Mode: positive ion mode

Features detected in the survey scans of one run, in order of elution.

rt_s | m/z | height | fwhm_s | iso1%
386 | 539.281 | 1.6e4 | 2 | 53
386 | 959.603 | 1.5e4 | 2 | 48
386 | 426.566 | 1.3e4 | 2 | -
386 | 546.342 | 4.7e4 | 13 | 12
386 | 512.317 | 2.5e4 | 3 | 71
386 | 479.283 | 1.6e4 | 2 | 43
386 | 778.936 | 1.0e4 | 5 | 83
386 | 419.252 | 7.6e3 | 7 | -
386 | 805.504 | 6.6e3 | 3 | 59
386 | 489.778 | 6.3e3 | 3 | 69
386 | 498.780 | 5.8e3 | 4 | -
387 | 422.300 | 1.6e4 | 4 | 20
387 | 590.330 | 1.1e4 | 10 | -
387 | 435.218 | 1.1e4 | 3 | -
387 | 791.968 | 7.4e3 | 2 | 73
387 | 529.292 | 7.4e3 | 2 | 54
387 | 321.210 | 6.9e3 | 15 | -
387 | 397.272 | 6.1e3 | 2 | -
387 | 757.921 | 1.2e4 | 3 | 76
387 | 470.289 | 9.6e3 | 3 | 57
387 | 955.545 | 4.5e4 | 4 | 46
387 | 500.806 | 2.3e4 | 3 | -
387 | 550.316 | 2.0e4 | 4 | 44
387 | 282.652 | 1.7e4 | 8 | -
387 | 280.959 | 1.5e4 | 4 | -
387 | 917.589 | 1.4e4 | 3 | -
387 | 290.640 | 1.1e4 | 9 | -
387 | 543.332 | 7.9e3 | 2 | 45
387 | 738.945 | 7.7e3 | 3 | 73
387 | 939.576 | 7.3e3 | 4 | 60
388 | 526.892 | 3.8e4 | 3 | -
388 | 528.325 | 2.6e4 | 2 | -
388 | 373.870 | 1.5e4 | 5 | 55
388 | 552.321 | 1.5e4 | 5 | -
388 | 917.598 | 1.5e4 | 4 | 44
388 | 290.158 | 8.3e3 | 3 | -
388 | 184.073 | 4.5e4 | 5 | 6
388 | 533.842 | 4.2e4 | 4 | 13
388 | 533.341 | 3.2e4 | 4 | 31
388 | 289.647 | 2.7e4 | 4 | -
388 | 525.595 | 2.4e4 | 2 | -
388 | 273.667 | 2.0e4 | 4 | -
388 | 458.272 | 1.5e4 | 4 | -
388 | 271.650 | 1.3e4 | 4 | -
388 | 794.013 | 1.2e4 | 3 | 100
388 | 288.642 | 8.3e3 | 3 | 34
388 | 915.544 | 8.1e3 | 3 | 36
388 | 810.976 | 5.7e3 | 3 | 72
388 | 420.288 | 4.9e4 | 3 | 19
388 | 364.260 | 2.3e4 | 4 | 20
388 | 508.285 | 1.8e4 | 4 | 57
388 | 477.779 | 1.6e4 | 4 | -
388 | 551.315 | 9.5e3 | 3 | 44
388 | 395.256 | 9.2e3 | 4 | 25
388 | 501.305 | 8.2e3 | 3 | 47
388 | 709.952 | 7.5e3 | 3 | 74
388 | 506.786 | 6.3e3 | 2 | -
388 | 870.481 | 6.1e3 | 4 | -
389 | 521.327 | 4.3e4 | 3 | 43
389 | 717.946 | 4.2e4 | 3 | 75
389 | 439.795 | 4.1e4 | 4 | -
389 | 284.295 | 4.0e4 | 4 | 18
389 | 875.586 | 2.7e4 | 3 | 39
389 | 759.971 | 2.4e4 | 4 | 78
389 | 508.290 | 2.1e4 | 4 | 49
389 | 981.615 | 1.5e4 | 2 | 62
389 | 499.531 | 1.2e4 | 3 | -
389 | 998.089 | 1.0e4 | 3 | -
389 | 282.164 | 8.9e3 | 5 | -
389 | 494.215 | 7.6e3 | 4 | -
389 | 449.783 | 6.8e3 | 4 | -
389 | 751.982 | 6.7e3 | 3 | 106
389 | 897.559 | 6.3e3 | 3 | 65
389 | 644.492 | 5.8e3 | 3 | -
389 | 913.531 | 3.9e4 | 4 | 43
389 | 417.237 | 2.8e4 | 4 | 20
389 | 479.300 | 2.4e4 | 4 | 40
389 | 736.916 | 1.7e4 | 4 | 77
389 | 770.962 | 1.5e4 | 4 | 91
389 | 780.990 | 1.5e4 | 3 | 96
389 | 585.460 | 8.7e3 | 3 | -
389 | 728.931 | 6.9e3 | 4 | 90
389 | 961.688 | 6.1e3 | 3 | 51
389 | 239.126 | 3.1e4 | 5 | -
389 | 456.216 | 2.4e4 | 5 | -
389 | 518.775 | 1.0e4 | 5 | -
389 | 529.303 | 7.2e3 | 4 | 49
389 | 510.786 | 6.6e3 | 5 | -
389 | 669.414 | 6.2e3 | 7 | -
389 | 476.746 | 5.7e3 | 4 | -
390 | 474.227 | 1.4e4 | 5 | -
390 | 583.443 | 1.3e4 | 2 | 32
390 | 480.741 | 3.6e4 | 3 | -
390 | 512.327 | 1.0e4 | 2 | -
390 | 230.638 | 9.3e3 | 4 | -
390 | 251.152 | 9.1e3 | 5 | -
390 | 470.299 | 7.4e3 | 3 | -
390 | 451.210 | 6.0e3 | 6 | -
390 | 566.319 | 6.3e3 | 5 | -
391 | 279.093 | 4.9e4 | 2 | -
